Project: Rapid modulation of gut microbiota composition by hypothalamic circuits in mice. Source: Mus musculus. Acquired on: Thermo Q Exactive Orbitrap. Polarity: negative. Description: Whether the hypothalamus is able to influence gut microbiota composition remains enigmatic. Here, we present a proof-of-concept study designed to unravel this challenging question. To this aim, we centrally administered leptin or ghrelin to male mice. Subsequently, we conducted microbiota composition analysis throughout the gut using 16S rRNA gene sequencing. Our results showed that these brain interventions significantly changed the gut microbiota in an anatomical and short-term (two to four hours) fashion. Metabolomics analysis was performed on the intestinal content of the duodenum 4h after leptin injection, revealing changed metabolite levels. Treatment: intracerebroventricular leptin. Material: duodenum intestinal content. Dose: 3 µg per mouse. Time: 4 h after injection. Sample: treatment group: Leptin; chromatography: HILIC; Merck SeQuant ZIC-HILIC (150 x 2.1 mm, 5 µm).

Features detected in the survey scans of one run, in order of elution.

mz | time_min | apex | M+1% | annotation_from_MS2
78.9192 | 7.30 | 4.1e6 | - |
348.0872 | 7.30 | 3.0e6 | 13 |
288.6192 | 7.30 | 1.4e6 | 29 |
222.7653 | 7.30 | 9.3e5 | - |
254.9510 | 7.30 | 7.6e5 | 4 |
126.9236 | 7.30 | 7.3e5 | - |
230.9876 | 7.30 | 7.2e5 | - |
267.0734 | 7.35 | 7.5e7 | 11 |
313.0789 | 7.35 | 2.8e6 | - | C11H13N4O7-
197.0673 | 7.35 | 1.5e6 | - |
151.0622 | 7.35 | 1.3e6 | 7 |
142.9932 | 7.35 | 8.8e5 | - |
135.0320 | 7.35 | 8.5e5 | - |
488.1009 | 7.35 | 7.7e5 | - |
139.0083 | 7.41 | 1.1e7 | 3 |
331.0342 | 7.41 | 1.1e7 | 10 |
80.9655 | 7.41 | 4.6e6 | - |
117.0206 | 7.41 | 1.8e6 | - |
315.0391 | 7.41 | 9.2e5 | - |
175.0257 | 7.46 | 7.5e6 | - | C6H7O6-
61.9882 | 7.46 | 3.9e6 | - |
786.5314 | 7.46 | 1.6e6 | 46 |
91.0043 | 7.52 | 1.3e8 | - |
183.0340 | 7.52 | 3.7e6 | - |
375.0603 | 7.52 | 9.8e5 | - |
132.8690 | 7.52 | 9.7e5 | - |
530.2782 | 7.57 | 4.0e6 | 28 |
225.0079 | 7.57 | 2.5e6 | 6 |
126.9372 | 7.57 | 1.3e6 | - |
619.2903 | 7.57 | 1.2e6 | - |
128.9342 | 7.57 | 8.6e5 | - |
254.0155 | 7.62 | 1.9e7 | 6 |
124.9927 | 7.62 | 1.8e7 | - |
226.9970 | 7.62 | 1.7e7 | 7 |
133.0155 | 7.62 | 5.4e6 | - |
317.0184 | 7.62 | 4.9e6 | - |
61.9883 | 7.62 | 4.5e6 | - |
464.3145 | 7.62 | 2.5e6 | 22 |
229.9976 | 7.62 | 1.1e6 | - |
68.9957 | 7.62 | 7.5e5 | - |
91.0044 | 7.68 | 1.5e8 | 2 |
476.2778 | 7.68 | 2.8e6 | - | LPE 18:2, C23H44NO7P [M-H]-
301.0233 | 7.68 | 1.7e6 | - |
229.1559 | 7.68 | 1.7e6 | 13 |
132.8691 | 7.68 | 1.5e6 | - |
236.0050 | 7.68 | 1.2e6 | 6 |
305.0124 | 7.68 | 9.7e5 | 9 |
134.8662 | 7.68 | 9.4e5 | - |
175.0258 | 7.79 | 4.5e8 | 7 | C6H7O6-
351.0573 | 7.79 | 5.2e7 | 13 | C12H15O12-
480.3090 | 7.79 | 1.8e7 | 26 |
478.2934 | 7.79 | 4.5e6 | 23 | LPE 18:1, C23H46NO7P [M-H]-
656.3422 | 7.79 | 3.5e6 | 32 |
115.0050 | 7.79 | 3.0e6 | - |
367.0521 | 7.79 | 1.0e6 | - |
599.3199 | 7.79 | 9.1e5 | 32 |
174.0176 | 7.79 | 7.5e5 | - |
91.0044 | 7.84 | 1.5e8 | 0 |
238.0207 | 7.84 | 1.2e7 | 6 |
452.2779 | 7.84 | 8.3e6 | 24 | LPE 16:0, C21H44NO7P [M-H]-
175.0171 | 7.84 | 2.6e6 | - |
175.0185 | 7.84 | 2.6e6 | - |
289.0174 | 7.84 | 2.3e6 | 8 |
309.0462 | 7.84 | 1.7e6 | 11 |
628.3111 | 7.84 | 1.6e6 | - |
175.0150 | 7.84 | 1.3e6 | - |
302.9679 | 7.84 | 7.3e5 | - |
89.0250 | 7.89 | 6.0e6 | - |
211.0020 | 7.89 | 3.6e6 | 7 |
219.0150 | 7.89 | 2.4e6 | 6 |
142.9997 | 7.89 | 1.6e6 | 9 |
438.2625 | 7.89 | 1.3e6 | - |
133.0155 | 7.95 | 5.5e6 | 4 |
226.9969 | 7.95 | 3.2e6 | - |
117.0206 | 7.95 | 2.8e6 | 6 |
231.9319 | 7.95 | 8.9e5 | - |
195.0517 | 7.95 | 8.3e5 | - |
91.0044 | 8.00 | 1.6e8 | 0 |
301.0234 | 8.00 | 5.9e6 | - |
288.6193 | 8.00 | 9.1e5 | - |
314.2084 | 8.00 | 7.5e5 | 17 |
124.9927 | 8.11 | 2.3e7 | 2 |
80.9656 | 8.11 | 1.4e7 | - |
382.1005 | 8.11 | 1.6e6 | 13 | C14H16N5O8-
852.5789 | 8.11 | 9.4e5 | - |
850.5638 | 8.11 | 8.1e5 | - |
826.5619 | 8.17 | 3.9e6 | 50 |
854.5948 | 8.17 | 1.3e6 | 49 |
215.1404 | 8.23 | 1.4e6 | - |
300.1928 | 8.28 | 2.7e6 | 15 |
397.2458 | 8.28 | 8.4e5 | 17 |
164.0727 | 8.34 | 6.1e6 | 9 |
802.5627 | 8.34 | 4.1e6 | 47 | PC 34:2, C42H80NO8P [M+HCOO]-
830.5928 | 8.34 | 2.1e6 | 50 | PC 36:2, C44H84NO8P [M+HCOO]-
174.0998 | 8.34 | 7.3e5 | - |
91.0043 | 8.45 | 1.4e8 | - |
194.1042 | 8.45 | 3.7e7 | 7 |
157.0378 | 8.45 | 1.4e7 | - |
299.0985 | 8.55 | 7.3e6 | - | C10H19O10-
130.0886 | 8.55 | 4.0e6 | 5 |
371.2302 | 8.55 | 3.7e6 | 19 |
286.1771 | 8.55 | 3.4e6 | 14 |
105.0204 | 8.55 | 2.7e6 | 3 |
330.2035 | 8.55 | 2.0e6 | 14 |
357.2144 | 8.55 | 1.8e6 | 14 |
318.1494 | 8.55 | 1.7e6 | 12 |
266.0879 | 8.55 | 1.3e6 | - | C9H16NO8-
527.3189 | 8.55 | 1.1e6 | - |
427.2563 | 8.55 | 1.1e6 | 18 | C20H35N4O6-
173.0100 | 8.55 | 8.8e5 | 7 |
140.9873 | 8.55 | 8.4e5 | - |
209.0672 | 8.55 | 8.1e5 | - |
383.2301 | 8.55 | 8.0e5 | 22 |
237.0256 | 8.55 | 7.6e5 | - |
91.0043 | 8.60 | 1.5e8 | - |
61.9883 | 8.60 | 4.0e6 | - |
364.1880 | 8.60 | 2.0e6 | - |
289.0694 | 8.60 | 1.5e6 | - |
211.0288 | 8.60 | 1.2e6 | - |
182.9894 | 8.66 | 2.5e7 | 3 |
228.9944 | 8.66 | 1.6e7 | 4 |
112.9869 | 8.66 | 6.4e6 | - |
231.9319 | 8.66 | 1.3e6 | - |
283.0782 | 8.66 | 9.4e5 | - |
254.0154 | 8.66 | 7.3e5 | - |
201.1252 | 8.71 | 5.9e6 | - |
401.2406 | 8.71 | 1.8e6 | 21 |
437.2172 | 8.71 | 1.7e6 | 18 |
387.2250 | 8.71 | 1.6e6 | 15 |
288.6193 | 8.71 | 8.9e5 | 26 |
167.0221 | 8.77 | 3.3e7 | 5 |
747.5660 | 8.77 | 4.7e6 | 45 |
80.9753 | 8.82 | 5.6e6 | - |
737.5378 | 8.82 | 1.5e6 | 41 |
202.9984 | 8.82 | 1.5e6 | - |
91.0044 | 8.87 | 1.5e8 | - |
414.2359 | 8.87 | 7.1e6 | 18 | C18H32N5O6-
450.2123 | 8.87 | 4.1e6 | - | C18H33ClN5O6-
235.1091 | 8.87 | 1.6e6 | 12 |
578.3023 | 8.87 | 1.1e6 | 31 |
452.2090 | 8.87 | 1.0e6 | - |
256.0595 | 8.93 | 3.1e7 | 8 |
82.9723 | 8.93 | 1.0e7 | - |
175.0257 | 8.93 | 6.7e6 | 7 | C6H7O6-
217.0489 | 8.93 | 4.5e6 | - |
164.8371 | 8.93 | 4.1e6 | - |
226.9969 | 8.93 | 4.0e6 | 7 |
554.3024 | 8.93 | 3.2e6 | - |
318.0611 | 8.93 | 2.8e6 | - |
564.3309 | 8.93 | 2.0e6 | 27 | LPC 18:2, C26H50NO7P [M+HCOO]-
357.0891 | 8.93 | 1.9e6 | 11 |
219.0459 | 8.93 | 1.3e6 | - |
423.2016 | 8.93 | 1.1e6 | - |
415.2199 | 8.93 | 8.6e5 | - |
231.1353 | 8.98 | 3.1e6 | - |
556.2991 | 8.98 | 7.9e5 | - |
296.6170 | 9.04 | 1.1e7 | 29 |
558.3339 | 9.04 | 9.2e6 | 27 |
568.3624 | 9.04 | 4.6e6 | - | LPC 18:0, C26H54NO7P [M+HCOO]-
594.2408 | 9.04 | 2.3e6 | 29 |
556.3184 | 9.04 | 1.9e6 | 28 |
566.3469 | 9.04 | 9.9e5 | 24 |
530.3010 | 9.09 | 1.9e7 | 25 |
540.3294 | 9.09 | 8.3e6 | 25 | LPC 16:0, C24H50NO7P [M+HCOO]-
217.0488 | 9.15 | 8.7e6 | 5 |
184.0212 | 9.15 | 2.5e6 | 11 |
148.0449 | 9.15 | 2.3e6 | - |
265.1191 | 9.15 | 2.0e6 | 12 | C13H18N2O4 [M-H]-
308.1382 | 9.15 | 7.6e5 | 7 |
190.0350 | 9.15 | 7.3e5 | - |
272.1613 | 9.15 | 7.3e5 | 15 |
80.9752 | 9.20 | 7.5e7 | 1 |
208.9352 | 9.20 | 5.7e6 | - |
70.9461 | 9.20 | 4.6e6 | - |
210.9321 | 9.20 | 2.2e6 | - |
337.0443 | 9.20 | 1.4e6 | - | C10H14N2O9P-
70.9461 | 9.25 | 5.6e6 | - |
142.9740 | 9.25 | 4.6e6 | - |
140.9771 | 9.25 | 4.5e6 | - |
195.9768 | 9.25 | 4.4e6 | - |
72.9432 | 9.25 | 3.7e6 | - |
87.9732 | 9.25 | 3.3e6 | - |
193.9797 | 9.25 | 3.1e6 | - |
89.9703 | 9.25 | 2.2e6 | - |
197.9738 | 9.25 | 2.1e6 | - |
144.9710 | 9.25 | 1.5e6 | - |
125.9476 | 9.25 | 1.1e6 | - |
123.9505 | 9.25 | 1.0e6 | - |
248.9793 | 9.25 | 9.6e5 | - |
462.9888 | 9.25 | 7.5e5 | - |
80.9752 | 9.31 | 8.7e7 | 1 |
215.0335 | 9.31 | 3.9e7 | 7 |
218.9657 | 9.36 | 2.7e6 | 3 |
199.0384 | 9.36 | 2.0e6 | - |
259.1296 | 9.36 | 1.2e6 | 9 |
316.1877 | 9.36 | 1.2e6 | - |
344.1118 | 9.36 | 9.9e5 | - |
352.1646 | 9.36 | 9.1e5 | - |
245.0433 | 9.42 | 6.6e6 | 8 |
197.8086 | 9.42 | 4.9e6 | 2 |
